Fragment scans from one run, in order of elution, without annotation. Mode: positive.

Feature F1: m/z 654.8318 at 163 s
# strong (> 20 %)
525.1794 581.2411 637.3027
# weak (≤ 20 %)
337.0239 393.0869 469.1180 582.2462 638.3102

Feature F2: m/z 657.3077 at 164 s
# strong (> 20 %)
584.2487 640.3126
# weak (≤ 20 %)
525.1804 527.1841 528.1868 581.2396 582.2423 583.2464 637.3002 638.3094 639.3082

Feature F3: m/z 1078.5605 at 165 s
# strong (> 20 %)
531.2744 1078.5530
# weak (≤ 20 %)
119.0868 307.1157 397.2019 397.2198 411.1791 548.2978 548.3229 637.3168 1018.5124

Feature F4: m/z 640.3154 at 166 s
# strong (> 20 %)
584.2492 640.3113
# weak (≤ 20 %)
339.0344 394.0967 395.0901 396.0891 471.1234 472.1118 526.2003 527.1859 528.1887 583.2474 623.3135

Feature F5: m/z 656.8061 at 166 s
# strong (> 20 %)
583.2479 639.3102
# weak (≤ 20 %)
525.1783 526.1827 527.1831 581.2418 582.2415 637.3011 638.3023 654.3316 656.8098

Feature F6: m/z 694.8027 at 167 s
# strong (> 20 %)
59.0625 579.5109 581.2429 634.4543 637.2983 656.2782 665.2870 686.2876 694.8068
# weak (≤ 20 %)
100.1151 147.1205 184.0700 525.1772 527.1689 579.5396 581.2806 583.2405 634.3521 637.2578 656.2945 677.4101 686.3193

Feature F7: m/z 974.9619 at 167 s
# strong (> 20 %)
637.3035 638.3075 639.3072 659.2862 974.9590
# weak (≤ 20 %)
525.1749 581.2395 582.2365 583.2483 584.2469 640.3115 654.3282 654.3500 655.3342 656.3325 657.3387 966.4230 966.4562

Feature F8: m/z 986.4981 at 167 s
# strong (> 20 %)
637.3028 654.3317 682.3629 986.4936
# weak (≤ 20 %)
581.2361 581.2656 638.2820 638.3246 659.2865 660.2901 675.2599 676.2480 683.3547

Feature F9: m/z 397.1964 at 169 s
# strong (> 20 %)
119.0854 149.0217 263.1299
# weak (≤ 20 %)
55.0556 83.0502 101.0618 111.0498 117.0751 133.0658 135.0825 150.0249 159.1146 199.1131 207.0958 216.9484 234.8933 249.0741 256.9682 277.0224 337.1995 337.2949 380.2157

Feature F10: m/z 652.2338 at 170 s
# strong (> 20 %)
635.2869
# weak (≤ 20 %)
122.0822 184.0716 579.2228

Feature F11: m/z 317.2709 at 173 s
# strong (> 20 %)
256.9634 274.9780
# weak (≤ 20 %)
59.0651 71.0886 83.0866 95.0872 97.0995 98.9744 136.9342 196.9190 196.9395 196.9494 196.9626 196.9875 214.9955 256.8854 259.0604 281.2352 281.2636 282.2551 299.2602 300.2556

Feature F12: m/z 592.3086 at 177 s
# strong (> 20 %)
377.0910 433.1537 557.4579 575.4642
# weak (≤ 20 %)
119.0856 279.2379 321.0298 403.3582 531.2701 539.4474 575.2925

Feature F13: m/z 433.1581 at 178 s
# strong (> 20 %)
321.0286 377.0898 416.2156
# weak (≤ 20 %)
57.0749 69.0364 83.0556 119.0864 120.0916 135.0786 136.0813 147.1156 175.0135 195.0367 245.0049 271.2097 279.1153 321.0600 335.1794 336.3021 367.8671 416.2607 416.3881

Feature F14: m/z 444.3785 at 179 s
# strong (> 20 %)
59.0616 399.2495 444.3816
# weak (≤ 20 %)
59.0683 81.0720 133.0941 153.1248 175.9192 179.1438 281.2442 297.2411 299.2579 315.1748 347.3259 408.3970 409.3266 409.3537 427.2978 427.3203 427.3728 427.3932

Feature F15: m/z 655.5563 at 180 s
# strong (> 20 %)
582.2465 638.3066
# weak (≤ 20 %)
525.1851 526.1854 581.2463 655.5554

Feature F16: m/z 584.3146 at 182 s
# strong (> 20 %)
159.0805 539.2553 584.3136
# weak (≤ 20 %)
107.0482 131.0856 175.0160 195.0346 219.1779 231.0778 253.1207 372.1062 373.0981 483.1943 549.4567 567.4706

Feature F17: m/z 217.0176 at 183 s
# strong (> 20 %)
217.0184
# weak (≤ 20 %)
83.0460 98.9755 98.9826 115.9674 158.0121 159.0917 173.0836 175.9843

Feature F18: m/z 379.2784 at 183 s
# strong (> 20 %)
379.2808
# weak (≤ 20 %)
121.1022 149.0250 172.9443 214.9541 232.0801 233.1908 256.9750 258.9652 280.1028 326.2286 362.2598

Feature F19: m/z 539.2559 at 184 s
# strong (> 20 %)
159.0787 175.0160 184.0718 539.2526
# weak (≤ 20 %)
104.1095 107.0518 129.0676 253.1224 418.9664 483.1968 521.3800 522.4343

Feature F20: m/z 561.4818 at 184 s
# strong (> 20 %)
561.4855
# weak (≤ 20 %)
543.4974

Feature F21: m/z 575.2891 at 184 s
# strong (> 20 %)
433.1546
# weak (≤ 20 %)
215.1458 223.0556 279.1169 321.0257 335.1783 377.0995 521.4429 557.4498

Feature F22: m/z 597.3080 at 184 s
# strong (> 20 %)
597.3061
# weak (≤ 20 %)
59.0618 263.2342 299.2602 317.2740 322.2621 455.1439 537.2885 561.4949 562.4844

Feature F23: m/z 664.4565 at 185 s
# strong (> 20 %)
664.4562
# weak (≤ 20 %)
86.0985 184.0719 184.9950 406.2924 552.2381 584.4711

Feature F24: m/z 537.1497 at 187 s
# strong (> 20 %)
281.0522 355.0680 403.2259 481.1544
# weak (≤ 20 %)
184.0801 195.0393 211.0283 267.0118 282.0511 310.8424 372.9365 389.9116 416.0437 416.9366 425.0911 481.1902 519.3584 520.1242

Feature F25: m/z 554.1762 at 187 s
# strong (> 20 %)
223.0631 281.0517 355.0703 371.0987 554.1794
# weak (≤ 20 %)
73.0478 207.0309 225.0404 266.9980 268.9774 285.0084 297.0816 299.0612 341.0181 419.1776 420.1843 445.1199 519.1392 537.1469

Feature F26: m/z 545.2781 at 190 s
# strong (> 20 %)
229.0028 435.1689 545.2783
# weak (≤ 20 %)
183.0421 379.1064 435.2092

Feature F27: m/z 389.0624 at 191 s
# strong (> 20 %)
116.9679 195.0359 371.0541
# weak (≤ 20 %)
134.9771 329.0059 389.0649

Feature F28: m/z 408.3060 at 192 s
# strong (> 20 %)
221.1751 250.1778 266.1721 362.2993 406.2978 408.3093
# weak (≤ 20 %)
81.0191 94.0257 149.0242 150.0869 164.1061 178.1214 192.1378 206.1534 220.1711 222.1839 307.2392 325.2538 362.3234 367.2735 391.2804 391.3512

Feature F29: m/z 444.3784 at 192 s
# strong (> 20 %)
59.0625 324.2281 444.3824
# weak (≤ 20 %)
59.0839 100.1134 250.1691 250.1839 310.2113 315.1953 323.1983 323.2272 327.2285 341.2349 342.2407 383.2598 384.2502 384.2679 401.2484 402.2655 427.2642 427.3197

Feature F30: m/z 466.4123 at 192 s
# strong (> 20 %)
239.1459 406.2365 431.3632 449.3880 466.4090
# weak (≤ 20 %)
117.0092 177.1137 312.3279 324.2439 342.2400 375.2406 384.2109 384.2468 405.2245 424.2458 425.2071 431.2497 431.2731 431.3318 443.2205 449.1978 449.2658

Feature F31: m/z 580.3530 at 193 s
# strong (> 20 %)
195.0355
# weak (≤ 20 %)
116.9670 134.9755 184.0721 520.1802 520.2593 520.2880 545.4518 562.4826 563.4312

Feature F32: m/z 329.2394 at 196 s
# strong (> 20 %)
329.2405
# weak (≤ 20 %)
69.0717 98.9839 133.0973 135.1158

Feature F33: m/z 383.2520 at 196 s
# strong (> 20 %)
323.2260 341.2358 383.2542
# weak (≤ 20 %)
247.2455 309.2164 359.2463 365.3165

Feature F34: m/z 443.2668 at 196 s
# strong (> 20 %)
309.2090 323.2257 341.2379 383.2467 443.2708
# weak (≤ 20 %)
98.9753 324.2265 327.2242 359.2523 401.2524

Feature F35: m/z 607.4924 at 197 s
# strong (> 20 %)
323.2255 341.2374 607.4946
# weak (≤ 20 %)
219.1790 262.9713 322.2030 359.2497 572.4645

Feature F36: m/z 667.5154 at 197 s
# strong (> 20 %)
323.2277 607.4976 667.5149
# weak (≤ 20 %)
309.2096 327.2206 341.2368 353.2455 359.2460 383.2476 401.2593 625.4982 625.5193 626.0846

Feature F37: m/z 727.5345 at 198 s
# strong (> 20 %)
607.4943 667.5164
# weak (≤ 20 %)
309.2101 323.2248 327.2230 341.2365 383.2515 443.2694 685.5309 727.5338

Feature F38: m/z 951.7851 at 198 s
# strong (> 20 %)
667.5171 951.7870
# weak (≤ 20 %)
309.2103 323.2258 341.2317 607.4981 625.5229 891.7667

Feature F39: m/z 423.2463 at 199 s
# strong (> 20 %)
341.1981 359.2082 382.2263 423.2496
# weak (≤ 20 %)
139.0049 149.0242 153.0177 156.9759 158.9976 170.9940 173.0125 185.0117 187.0252 195.0652 199.0283 213.0408 215.0560 241.0646 253.0829 405.2465 405.3644 406.3557

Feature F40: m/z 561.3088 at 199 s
# strong (> 20 %)
217.0179 561.3092
# weak (≤ 20 %)
235.0321 367.2851 501.2427 501.2713 543.4722

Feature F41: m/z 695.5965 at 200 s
# strong (> 20 %)
351.3071 411.0371 695.5923
# weak (≤ 20 %)
59.0641 217.0146 350.3071 367.2867 635.4329 635.4644

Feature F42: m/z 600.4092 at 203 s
# strong (> 20 %)
219.1741 220.1777 221.1808 600.4102
# weak (≤ 20 %)
164.1165 204.1453 222.1829 415.2510 481.2151 529.4985 540.2398 547.4978 565.5150 582.4679 583.3806 583.4220

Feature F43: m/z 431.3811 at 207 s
# strong (> 20 %)
195.0363 237.0805 431.3853
# weak (≤ 20 %)
95.0871 116.9663 134.9835 147.1141 161.0382 175.1449 180.1705 181.1600 198.2002 211.1776 226.1836 227.1662 228.1937 229.2212 243.0300 244.1943 244.2460 279.1252 414.2261

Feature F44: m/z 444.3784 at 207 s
# strong (> 20 %)
59.0626 444.3805
# weak (≤ 20 %)
100.1149 250.1756 310.2139 311.2926 315.1857 323.2210 324.2257 384.2574 399.2497 427.2895 427.3086

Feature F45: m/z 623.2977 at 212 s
# strong (> 20 %)
623.3015
# weak (≤ 20 %)
59.0627

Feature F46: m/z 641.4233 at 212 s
# strong (> 20 %)
219.1751 641.4237
# weak (≤ 20 %)
624.4048 624.4312

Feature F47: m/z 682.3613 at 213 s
# strong (> 20 %)
637.3372 682.3654
# weak (≤ 20 %)
59.0641 119.0775 133.0655 237.1661 307.1185 307.1544 353.1797 531.2765 581.2873 665.3427

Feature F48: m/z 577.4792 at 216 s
# strong (> 20 %)
532.2763 577.4783
# weak (≤ 20 %)
119.0856 120.0912 133.0652 135.1198 165.0858 195.0354 235.1495 263.1271 293.2536 299.2487 383.2545 391.3551 397.2104 398.1990 411.1727 435.3510 523.4503 541.4628 559.4603 559.4822

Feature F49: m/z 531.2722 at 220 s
# strong (> 20 %)
119.0855 531.2704
# weak (≤ 20 %)
117.0699 129.0538 133.0654 135.0869 195.0315 235.1469 243.0994 261.1044 263.1273 307.1177 397.2002 411.1744 417.1493 452.8194

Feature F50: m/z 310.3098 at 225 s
# strong (> 20 %)
310.3089
# weak (≤ 20 %)
57.0719 69.0735 93.0740 95.0835 97.1035 101.0606 111.0790 116.9714 135.1183 139.1075 159.1069 173.1004 226.2448 237.1123 250.1756 275.2831 292.2599 293.1713 293.1895 293.2632 293.2858

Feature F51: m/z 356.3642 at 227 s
# strong (> 20 %)
59.0629
# weak (≤ 20 %)
249.1833 253.1379 298.3092 338.2281 339.2924 339.3378

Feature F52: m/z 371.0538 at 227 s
# strong (> 20 %)
59.0628 116.9696 195.0363 371.0572
# weak (≤ 20 %)
111.0492 134.9918 184.8549 232.9831 252.9504 293.0074 310.9797 329.0030 329.0169

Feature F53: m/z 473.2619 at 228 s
# strong (> 20 %)
195.0336 279.0932 473.2604
# weak (≤ 20 %)
59.0621 116.9649

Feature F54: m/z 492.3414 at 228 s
# strong (> 20 %)
195.0353 475.3008 492.3437
# weak (≤ 20 %)
100.1100 116.9691 134.9804 251.0402 251.0525 307.1126 363.1618 363.1775 419.2010 419.2096 419.2400 433.2570 475.3297

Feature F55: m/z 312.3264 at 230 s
# strong (> 20 %)
118.0859 312.3261
# weak (≤ 20 %)
57.0714 60.0834 71.0883 88.0783 195.0386 221.1197 239.1183 256.2599 267.2039 294.3189 295.1934

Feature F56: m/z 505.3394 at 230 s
# strong (> 20 %)
59.0616 429.3610 496.8773 505.3400
# weak (≤ 20 %)
89.0608 195.0327 383.8040 447.3880 488.3627

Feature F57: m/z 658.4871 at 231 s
# strong (> 20 %)
177.0900 658.4884
# weak (≤ 20 %)
133.0637 227.1967 459.2450 459.2782 598.4236 641.3943

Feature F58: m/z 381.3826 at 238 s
# strong (> 20 %)
260.9551 336.3229 364.3191 381.3817
# weak (≤ 20 %)
81.0707 107.0868 154.9324 172.9447 195.0435 195.1193 214.9504 216.9351 216.9840 218.9530 218.9864 319.3133

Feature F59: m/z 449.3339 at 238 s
# strong (> 20 %)
59.0631 414.3056 449.3403
# weak (≤ 20 %)
114.0964 195.0346 387.1039 432.2404

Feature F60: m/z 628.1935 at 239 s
# strong (> 20 %)
223.0636 355.0686 371.1009 445.1186 628.1908
# weak (≤ 20 %)
73.0491 207.0307 225.0412 241.0758 266.9998 281.0502 285.0076 297.0833 299.0663 341.0193 389.1114 429.0888 593.1552 593.1812 611.1660

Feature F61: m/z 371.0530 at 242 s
# strong (> 20 %)
59.0638 116.9675 195.0370 232.9875 329.0190 371.0511
# weak (≤ 20 %)
99.0447 101.0592 129.0592 130.9875 237.0930 268.2660 312.3307 329.0036

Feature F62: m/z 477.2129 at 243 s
# strong (> 20 %)
183.0384 229.0045 379.1044 435.1675 477.2200
# weak (≤ 20 %)
117.0106 165.0307 393.0339 417.1460 417.1624

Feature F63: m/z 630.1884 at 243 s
# strong (> 20 %)
223.0631 355.0711 357.0678 371.1023 372.0982 373.1002 447.1262 630.1836
# weak (≤ 20 %)
207.0293 225.0446 267.0045 269.0009 281.0480 281.0627 283.0462 283.0578 341.0154 356.0755 429.0830 431.0797 445.1219 446.1230

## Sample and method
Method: positive mode
Run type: pooled QC
Project: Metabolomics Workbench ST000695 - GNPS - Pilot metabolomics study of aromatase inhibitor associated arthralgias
